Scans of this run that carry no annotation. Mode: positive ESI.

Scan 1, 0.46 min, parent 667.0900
351.9620 4
539.9843 9
557.9713 5
602.0089 4
621.9095 7
622.0294 100
623.0054 15
623.0383 16
624.0067 4

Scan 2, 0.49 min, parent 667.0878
477.9660 5
477.9953 5
540.0164 11
558.0075 6
560.0082 4
602.0153 4
621.8263 4
621.9033 10
622.0312 100
622.9992 7
623.0308 8
624.0492 5

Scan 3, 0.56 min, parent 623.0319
289.9420 7
331.9543 13
351.9591 10
393.9716 22
413.9780 15
415.9717 13
455.9902 20
457.9832 6
475.9936 23
477.9892 41
540.0060 100
541.0087 15
558.0171 36
623.0312 86

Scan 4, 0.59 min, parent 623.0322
289.9435 8
331.9554 14
351.9617 9
393.9704 23
413.9777 16
415.9735 15
455.9865 19
457.9818 7
475.9937 23
477.9880 41
540.0057 100
541.0096 14
558.0160 31
623.0317 93

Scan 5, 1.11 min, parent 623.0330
289.9427 7
331.9532 13
351.9612 10
393.9724 22
413.9767 13
415.9710 16
455.9875 19
457.9827 8
475.9932 20
477.9894 38
540.0059 100
541.0093 12
558.0177 32
623.0325 85

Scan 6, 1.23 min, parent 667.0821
477.9910 8
540.0085 10
558.0105 6
602.0131 6
622.0259 100
623.0193 16

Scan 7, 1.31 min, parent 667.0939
540.0031 13
622.0308 100
623.0468 15

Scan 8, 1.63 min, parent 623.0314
289.9407 7
331.9547 14
351.9580 9
393.9698 28
413.9760 16
415.9718 14
455.9868 27
457.9838 8
475.9950 23
477.9903 42
540.0056 100
541.0090 13
558.0170 36
623.0314 92

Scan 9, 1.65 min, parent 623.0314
289.9416 8
331.9501 12
351.9583 9
353.9551 6
393.9694 24
413.9778 17
415.9734 16
455.9867 22
475.9933 23
477.9881 47
540.0052 100
541.0087 13
558.0175 35
623.0300 97

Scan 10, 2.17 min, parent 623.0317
289.9437 7
331.9533 14
351.9578 9
393.9712 24
413.9755 15
415.9712 13
455.9864 19
457.9837 7
475.9937 25
477.9882 38
540.0060 100
541.0084 12
558.0164 34
623.0316 87

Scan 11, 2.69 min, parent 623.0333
289.9427 9
331.9543 13
351.9598 7
393.9706 26
413.9745 18
415.9720 14
455.9872 21
457.9865 7
475.9948 25
477.9874 41
540.0067 100
541.0102 13
558.0181 34
623.0320 86

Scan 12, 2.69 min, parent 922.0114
301.0121 2
301.0724 31
302.0672 6
303.0674 2
677.9803 1
789.9802 3
922.0156 100

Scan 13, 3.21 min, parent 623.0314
289.9435 8
331.9525 11
351.9581 9
393.9697 23
413.9739 13
415.9733 16
455.9875 21
457.9810 8
475.9931 24
477.9890 41
540.0059 100
541.0106 11
558.0171 34
623.0320 85

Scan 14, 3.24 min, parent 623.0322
289.9445 8
331.9546 13
351.9589 7
393.9682 21
413.9761 13
415.9724 13
455.9853 18
457.9813 6
475.9929 24
477.9897 38
540.0064 100
541.0117 11
558.0172 31
623.0314 86

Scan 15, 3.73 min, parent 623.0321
289.9421 7
331.9533 15
351.9575 8
393.9705 22
413.9740 15
415.9725 15
455.9890 22
457.9809 7
475.9917 28
477.9892 40
540.0057 100
541.0058 12
558.0174 32
623.0315 86

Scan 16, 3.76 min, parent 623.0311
289.9434 8
331.9511 13
351.9569 9
393.9697 22
413.9760 15
415.9695 14
455.9886 17
457.9870 6
475.9935 22
477.9889 37
540.0052 100
541.0121 11
558.0169 31
623.0333 84

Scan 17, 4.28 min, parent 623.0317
289.9429 9
331.9531 15
351.9569 10
393.9715 25
413.9778 17
415.9734 13
455.9856 21
457.9858 7
475.9934 27
477.9899 45
540.0069 100
541.0101 13
558.0162 33
623.0341 96

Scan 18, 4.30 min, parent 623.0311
289.9446 8
331.9530 13
351.9598 9
393.9685 21
413.9755 13
415.9706 15
455.9874 21
457.9825 7
475.9948 26
477.9898 38
540.0057 100
541.0104 12
558.0175 34
623.0313 86

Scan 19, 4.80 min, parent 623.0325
289.9426 8
331.9542 15
351.9586 11
393.9700 25
413.9771 16
415.9712 14
455.9896 22
457.9763 6
475.9944 21
477.9873 34
540.0057 100
541.0097 12
558.0186 33
623.0314 93

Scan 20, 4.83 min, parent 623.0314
289.9407 8
331.9522 13
351.9600 9
393.9713 22
413.9775 14
415.9695 17
455.9880 21
457.9809 8
475.9951 23
477.9885 38
540.0037 100
541.0116 11
558.0165 38
623.0325 95

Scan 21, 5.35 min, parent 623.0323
331.9536 12
351.9553 8
353.9504 6
393.9707 25
395.9704 6
413.9774 16
415.9737 18
455.9895 16
475.9941 24
477.9871 41
540.0048 94
541.0084 11
558.0145 39
623.0314 100

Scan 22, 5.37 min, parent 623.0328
289.9432 7
329.9564 6
331.9526 14
351.9601 8
393.9657 20
413.9781 14
415.9739 13
455.9867 15
475.9897 24
477.9893 44
540.0060 97
541.0076 10
558.0167 32
623.0321 100

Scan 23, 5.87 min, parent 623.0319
331.9528 15
351.9594 11
353.9557 8
393.9721 27
413.9721 15
415.9741 14
455.9902 24
457.9827 7
475.9915 24
477.9882 39
540.0042 100
541.0090 13
558.0212 37
623.0314 96

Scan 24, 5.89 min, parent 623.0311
287.9514 7
289.9419 7
331.9512 12
351.9513 8
393.9682 25
413.9771 15
415.9676 15
455.9865 21
475.9943 23
477.9895 38
540.0062 100
541.0023 13
558.0128 31
623.0314 84

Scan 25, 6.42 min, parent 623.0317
331.9527 11
351.9635 10
373.9659 7
393.9668 23
413.9801 16
415.9698 18
455.9807 21
475.9919 19
477.9877 40
478.9861 7
540.0064 100
541.0087 13
558.0135 30
623.0322 86

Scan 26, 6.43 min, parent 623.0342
287.9450 7
289.9431 7
331.9538 15
393.9701 22
413.9770 21
415.9712 14
455.9863 22
457.9815 8
475.9943 27
477.9904 37
540.0038 100
541.0073 16
558.0188 33
623.0282 75

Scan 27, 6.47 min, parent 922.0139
245.0406 3
301.1380 80
301.2155 4
302.1424 16
303.1273 3
643.9794 6
644.0132 8
788.9019 4
922.0123 100

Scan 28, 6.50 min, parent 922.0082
216.9241 4
241.0592 4
301.0629 5
301.1410 86
302.1329 15
303.1365 5
643.9854 11
922.0161 100

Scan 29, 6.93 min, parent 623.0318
287.9473 7
331.9526 7
351.9568 11
393.9692 26
413.9808 16
415.9730 12
455.9853 16
457.9856 7
475.9908 21
477.9939 33
540.0047 91
541.0089 13
558.0154 36
623.0295 100

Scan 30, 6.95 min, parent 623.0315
289.9442 11
331.9558 15
351.9606 9
393.9730 30
413.9725 17
415.9672 11
455.9902 24
457.9816 8
475.9915 23
477.9895 40
540.0074 100
541.0084 14
558.0153 29
623.0290 88

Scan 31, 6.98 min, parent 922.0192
185.0791 4
186.9093 3
190.8899 3
226.0793 4
226.9478 3
286.9754 4
301.0978 6
301.1421 9
304.8285 4
309.2026 3
589.7306 3
677.9993 3
789.9683 5
922.0096 100

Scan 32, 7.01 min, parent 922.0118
123.1200 4
146.9811 11
184.0647 8
234.8304 4
286.9838 5
301.1038 9
301.1383 20
302.1245 4
302.1701 4
643.9969 6
677.9783 11
789.9963 4
922.0164 100

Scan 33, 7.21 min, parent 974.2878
200.9611 10
353.2640 100
354.2775 13
376.8359 6
476.9140 6
517.0172 6
643.9581 21
644.0137 35
644.9928 6

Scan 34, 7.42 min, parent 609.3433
134.9972 7
140.0657 5
200.9559 16
283.2421 5
607.3096 10
609.3418 100

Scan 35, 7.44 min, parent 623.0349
289.9447 12
331.9518 15
333.9481 8
351.9617 12
393.9706 30
413.9744 21
415.9701 15
455.9823 22
475.9929 34
477.9919 46
540.0055 100
541.0105 14
558.0168 41
623.0289 92

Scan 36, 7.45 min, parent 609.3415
200.9510 10
226.9584 4
250.9064 3
283.2681 7
301.1440 3
500.2924 3
607.2668 4
607.3049 3
609.3367 100

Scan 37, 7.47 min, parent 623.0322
291.9443 8
331.9516 15
351.9560 13
393.9733 28
413.9799 12
415.9769 16
455.9880 26
457.9862 7
475.9969 28
477.9889 42
540.0069 100
541.0077 14
558.0167 41
623.0322 82

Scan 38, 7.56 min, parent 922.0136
134.9796 6
146.9862 5
172.0346 5
184.0773 6
216.9304 6
226.9523 6
286.9871 13
301.1417 5
301.2058 7
644.0084 5
677.9868 5
780.5557 5
790.0081 6
922.0117 100

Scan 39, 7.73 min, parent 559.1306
199.1407 6
217.1410 6
223.0475 20
224.0569 6
225.0341 5
269.9726 5
341.2345 15
341.3159 7
357.0571 6
359.2292 15
381.3176 6
415.2726 8
559.1353 100

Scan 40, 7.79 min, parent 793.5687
107.0781 4
120.9639 5
146.9789 14
158.9646 6
184.0725 100
185.0710 10
192.0025 6
200.9553 5
226.9487 6
437.1519 4
542.4794 5
622.5030 4
793.5656 76

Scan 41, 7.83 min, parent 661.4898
135.0037 3
183.0481 2
184.0767 2
208.8875 2
301.1339 6
448.4757 2
661.4865 100

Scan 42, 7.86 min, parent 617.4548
158.9630 4
200.9462 7
216.9192 4
269.9365 3
270.9401 4
351.9576 6
413.9761 4
455.9695 3
457.9941 3
475.9946 5
477.9818 5
540.0154 14
558.0140 8
617.4539 100

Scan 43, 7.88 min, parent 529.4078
140.0710 5
200.9498 8
238.8440 5
279.0938 5
529.4088 100

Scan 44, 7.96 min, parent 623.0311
289.9485 9
331.9489 8
351.9552 10
393.9696 28
413.9706 21
415.9720 14
455.9824 19
457.9820 10
475.9917 24
477.9883 47
540.0079 100
541.0112 10
558.0150 30
623.0355 81

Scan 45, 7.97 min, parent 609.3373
158.9662 8
200.9513 28
216.9280 5
218.9269 3
255.2255 5
263.9583 3
281.2354 3
283.2644 7
284.2755 4
301.1417 5
336.9283 5
393.2892 3
607.3218 6
609.3383 100

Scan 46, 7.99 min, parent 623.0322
291.9394 15
331.9521 18
351.9590 14
393.9741 28
413.9734 25
415.9681 17
455.9904 26
457.9787 12
475.9885 32
477.9920 57
540.0052 100
541.0088 22
558.0213 43
623.0285 92

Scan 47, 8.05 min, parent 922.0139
171.0916 6
200.9512 11
208.8883 7
229.1480 6
288.0810 5
301.1107 8
307.1008 6
329.2413 9
922.0121 100

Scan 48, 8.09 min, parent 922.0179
146.9806 8
158.9616 5
216.9282 9
226.9509 17
301.1383 10
329.2421 8
394.8897 7
431.9311 5
782.5531 6
788.5223 8
789.9870 6
796.6263 5
808.5988 6
922.0157 100

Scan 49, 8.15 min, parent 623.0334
204.9767 10
331.9481 15
351.9562 11
393.9663 19
413.9812 12
415.9648 8
455.9838 21
475.9944 33
477.9895 51
478.9695 9
540.0068 100
541.0057 15
558.0123 33
623.0349 95

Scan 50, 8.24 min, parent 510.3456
111.0788 8
208.8923 8
371.1498 8
394.3142 8
507.3257 11
507.4891 9
510.3392 100

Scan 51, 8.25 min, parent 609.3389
200.9555 29
216.9403 5
217.0511 4
218.9215 4
221.1187 5
282.2895 6
283.1323 4
283.2639 26
284.2727 6
301.1301 6
355.0638 5
404.8987 4
607.3152 12
609.3389 100

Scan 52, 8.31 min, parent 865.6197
135.0070 3
146.9855 5
184.0690 4
200.9545 10
205.0146 3
226.9545 3
603.5131 7
625.5236 5
749.5289 4
750.5015 3
751.5434 3
808.5413 4
808.6036 3
865.6216 100

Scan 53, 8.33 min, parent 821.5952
146.9772 7
184.0709 25
185.0793 3
216.9027 2
216.9250 5
218.9312 4
226.9505 9
241.0693 3
242.9467 2
286.0393 2
294.9428 2
483.3212 2
640.5976 7
821.5980 100

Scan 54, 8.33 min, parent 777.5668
146.9833 9
184.0729 12
200.9563 1
216.9205 1
575.4267 1
575.4993 2
576.4983 1
597.4811 7
598.4818 1
598.5232 1
639.5671 1
721.4650 4
722.4787 1
777.5677 100

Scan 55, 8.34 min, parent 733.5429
104.1024 1
158.9631 1
184.0723 18
185.0767 1
200.9522 2
216.9228 2
218.9152 1
226.9489 1
393.2527 1
393.2914 2
394.3048 1
733.5418 100

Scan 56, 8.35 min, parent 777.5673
146.9819 36
158.9629 5
164.9888 6
184.0733 47
185.0770 10
200.9471 5
226.9328 5
226.9567 7
575.4998 15
576.4965 5
597.4663 18
598.4808 10
721.4691 15
777.5731 100

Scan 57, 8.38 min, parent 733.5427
184.0730 100
185.0783 5
200.9514 20
393.3022 12
394.2873 6
733.5422 41

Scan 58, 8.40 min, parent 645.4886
132.9840 2
216.8874 2
216.9248 3
226.9276 3
226.9499 3
234.9028 2
305.1926 3
309.1995 6
309.2462 2
318.9170 2
645.4875 100

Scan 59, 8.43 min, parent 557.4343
123.1225 3
148.9400 5
158.9601 11
206.9195 3
216.9263 9
218.9222 5
226.9550 6
238.8554 4
244.9386 4
454.1947 3
557.4376 100

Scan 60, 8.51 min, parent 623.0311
247.9302 9
269.9368 11
331.9555 13
351.9591 10
393.9652 31
413.9774 15
415.9708 19
455.9843 33
475.9917 33
477.9902 60
540.0065 95
541.0101 15
558.0125 36
623.0331 100

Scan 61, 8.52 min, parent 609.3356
128.9465 3
200.9522 30
208.8956 2
216.8895 2
226.9563 6
269.1620 2
283.2591 33
284.2692 5
298.8814 2
311.2962 4
393.2941 4
565.0213 2
607.3173 4
609.3421 100

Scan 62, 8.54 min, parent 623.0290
226.9539 15
331.9549 19
351.9583 13
393.9717 24
413.9776 16
415.9680 25
455.9868 32
457.9849 13
475.9903 36
477.9826 39
540.0055 100
541.0140 20
558.0163 40
623.0357 97

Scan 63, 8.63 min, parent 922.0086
158.9649 17
200.9496 13
216.9213 12
226.9466 14
310.9217 11
318.1089 11
378.9149 16
386.8398 8
598.4599 7
782.5544 14
788.5192 9
806.5389 7
808.5839 8
922.0168 100

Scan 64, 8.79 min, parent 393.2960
134.0786 30
134.0952 100
208.8914 15
227.0431 24
252.1736 15
322.1527 16
323.2613 21
324.2523 16
391.2018 16

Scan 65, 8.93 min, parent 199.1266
96.9367 6
151.0909 6
154.0374 7
154.0831 8
155.0249 7
156.1281 6
169.0462 10
169.0787 15
173.0358 6
181.1159 100
182.1118 13

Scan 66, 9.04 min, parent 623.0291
158.9629 18
216.9208 32
226.9505 28
269.9352 13
351.9582 12
393.9657 21
413.9806 17
415.9788 21
455.9852 27
475.9958 24
477.9933 45
540.0059 100
558.0195 41
623.0352 91

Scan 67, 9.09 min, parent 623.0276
216.9230 19
226.9491 22
287.9455 12
351.9584 12
393.9687 17
413.9661 11
415.9696 18
455.9902 18
475.9976 14
477.9840 42
540.0027 100
540.9987 13
558.0143 26
623.0350 68

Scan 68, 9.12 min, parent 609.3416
134.9994 5
140.9093 4
158.9608 5
200.9507 33
208.8961 10
216.9211 12
218.9195 15
226.9509 9
283.2555 19
284.2292 4
336.9016 7
336.9303 5
607.2571 5
609.3420 100

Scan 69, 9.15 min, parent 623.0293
158.9644 30
216.9236 38
226.9521 49
289.9445 19
331.9527 34
351.9594 23
393.9695 29
413.9723 25
415.9715 25
455.9933 41
475.9911 35
477.9856 43
540.0012 100
558.0165 45

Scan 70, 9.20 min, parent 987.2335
146.9784 5
158.9634 8
168.0588 5
200.9604 5
216.9225 27
218.9209 5
226.9435 10
299.0701 6
386.8406 5
782.5567 5
790.5162 5
985.0409 6
985.2335 100
987.2424 74

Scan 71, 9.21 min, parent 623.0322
158.9618 36
216.9223 50
226.9509 41
289.9413 16
351.9606 15
352.0097 14
393.9725 23
455.9771 20
476.0015 29
477.9865 42
539.9235 18
540.0108 100
558.0237 28
623.0372 88

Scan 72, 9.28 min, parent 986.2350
135.0024 5
158.9649 11
216.9145 10
226.9456 16
239.0964 9
241.0594 5
281.0514 5
299.0609 5
356.0539 5
357.0523 4
359.0353 8
360.0378 5
749.5095 4
986.2379 100

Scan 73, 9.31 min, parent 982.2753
167.0546 36
216.9204 46
225.0437 58
226.9456 49
239.0972 100
240.0897 24
241.0933 29
299.0604 73
355.0682 62
356.0737 33
359.0269 41
429.0750 52
430.0871 29
503.0934 25

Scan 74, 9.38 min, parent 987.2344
216.9236 8
218.9207 5
225.0477 5
226.9529 8
985.0403 5
985.2352 100
987.2311 96

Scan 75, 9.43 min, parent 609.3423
135.0031 8
158.9641 23
200.9532 48
206.8890 8
208.8908 28
216.9191 11
218.9199 15
226.9503 34
264.8536 10
283.2663 30
284.2758 7
336.9148 7
569.3878 11
609.3413 100

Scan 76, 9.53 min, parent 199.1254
95.0628 5
153.0535 10
154.0561 6
155.0352 5
169.0439 12
169.0720 9
169.1600 4
170.0865 6
173.0384 6
181.0814 10
181.1168 100
182.1229 12
183.1130 7
197.1344 4

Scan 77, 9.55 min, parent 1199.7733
420.8859 2
1197.7524 4
1199.7760 100

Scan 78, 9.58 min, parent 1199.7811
175.0352 6
226.9521 22
241.0656 8
270.9790 11
507.0945 6
530.7736 5
598.8422 8
722.6915 6
800.7668 6
809.5914 5
926.9404 6
1197.6949 8
1197.7662 25
1199.7845 100

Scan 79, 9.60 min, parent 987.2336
216.9205 8
225.0411 5
226.9532 13
239.0866 5
240.0967 4
241.0804 4
299.0589 7
357.0599 4
359.0377 5
430.0876 4
985.2280 100
987.2344 88

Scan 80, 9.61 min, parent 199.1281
95.0627 8
124.0423 9
142.0444 6
153.0476 5
155.0543 7
156.1661 5
169.0394 27
169.0785 17
171.0681 6
173.0371 16
181.1153 100
182.1198 17
185.1221 6

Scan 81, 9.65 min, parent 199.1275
105.0036 5
138.1064 5
141.0487 8
153.0420 9
153.0790 5
154.0656 8
169.0824 20
170.0831 12
181.1144 100

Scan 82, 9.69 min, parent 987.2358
167.0543 4
216.9196 8
218.9147 6
225.0411 4
226.9500 8
239.0941 5
299.0608 6
356.0623 6
985.0408 6
985.2413 91
987.2357 100

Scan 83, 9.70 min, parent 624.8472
158.9639 28
216.9209 20
218.9179 11
226.9518 41
331.9613 4
351.9478 5
393.9728 7
411.9845 4
475.9953 6
477.9809 5
540.0049 15
558.0102 5
622.0324 100
623.0266 20

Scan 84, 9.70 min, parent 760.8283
158.9622 22
184.0736 53
208.8960 8
216.8661 8
216.9250 62
218.8718 8
218.9203 31
226.9026 13
226.9495 100
243.9262 8
352.8980 31
354.8764 11
362.9272 9
430.9268 8

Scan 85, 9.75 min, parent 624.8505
158.9641 22
216.9246 26
218.9175 11
226.9447 35
352.8945 7
393.9672 4
415.9601 5
476.0005 5
477.9814 5
540.0035 24
558.0169 5
622.0291 100
623.0321 22

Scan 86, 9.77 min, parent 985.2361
158.9627 9
167.0546 9
216.9262 17
225.0344 10
226.9537 15
239.0894 16
240.0957 11
299.0603 19
300.0416 9
355.0718 13
359.0310 8
429.0778 9
431.0664 8
985.2349 100

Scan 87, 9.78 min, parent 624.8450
158.9641 25
216.9203 31
218.9198 10
226.9522 41
477.9803 9
540.0075 14
558.0080 8
622.0331 100
623.0254 14

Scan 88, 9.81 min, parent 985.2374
216.9280 10
225.0464 15
226.9455 13
239.0968 14
240.0936 9
299.0295 8
299.0619 20
300.0678 10
301.0539 16
302.0587 8
355.0668 17
359.0219 13
430.0901 8
985.2441 100

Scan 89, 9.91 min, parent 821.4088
153.1399 5
157.0816 6
216.9260 10
226.9534 11
685.2578 6
685.4363 100
686.4362 44
687.4482 11

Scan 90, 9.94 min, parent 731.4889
158.9672 16
200.9530 11
216.9251 18
218.9140 6
226.9503 26
685.3988 6
685.4357 7
686.3375 7
686.4348 70
687.2806 6
687.4394 100
688.3762 11
688.4180 21
688.4508 17

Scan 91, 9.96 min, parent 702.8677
158.9627 34
200.9579 5
216.9212 5
218.9191 6
226.8784 5
226.9494 100
294.9386 15
362.9181 14
430.9200 4

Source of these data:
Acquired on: maXis
Sample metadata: method: positive mode LC-MS/MS, maXis; run type: blank
Study: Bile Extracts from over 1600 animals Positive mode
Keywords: Bile Acids, Animals, Bile Salts
